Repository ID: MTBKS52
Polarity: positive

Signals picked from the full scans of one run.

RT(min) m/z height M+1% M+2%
10.74 365.632 5.1e0 - -
10.75 140.999 2.2e1 - -
10.76 335.262 8.0e1 - -
10.77 184.991 3.0e1 - -
10.77 141.966 7.1e1 - -
10.77 337.247 6.1e0 - -
10.78 111.519 2.6e1 - -
10.79 100.507 3.3e1 - -
10.79 139.022 5.6e0 - -
10.80 158.969 1.1e2 - -
10.80 100.011 1.6e1 - -
10.80 117.964 1.1e1 - -
10.81 114.072 1.2e1 - -
10.81 884.513 6.1e0 - -
10.82 184.987 3.2e1 - -
10.82 182.963 1.2e1 - -
10.83 140.949 6.1e0 - -
10.83 101.004 5.1e0 - -
10.84 113.967 6.9e1 - -
10.85 169.982 2.0e1 - -
10.85 112.971 1.9e1 - -
10.85 142.956 9.1e0 - -
10.86 417.229 4.1e0 - -
10.87 141.967 7.7e1 - -
10.87 348.135 2.3e1 - -
10.87 140.959 9.1e0 - -
10.88 184.995 3.4e1 - -
10.88 101.964 5.1e0 - -
10.89 145.961 1.6e1 - -
10.89 165.984 1.4e1 - -
10.90 159.975 1.3e1 - -
10.90 102.025 7.1e0 - -
10.91 141.001 2.2e1 - -
10.92 111.524 3.6e1 - -
10.92 111.979 1.9e1 - -
10.92 336.245 7.1e0 - -
10.92 124.961 6.1e0 - -
10.92 282.942 3.8e0 - -
10.93 115.971 2.8e1 - -
10.93 112.962 1.3e1 - -
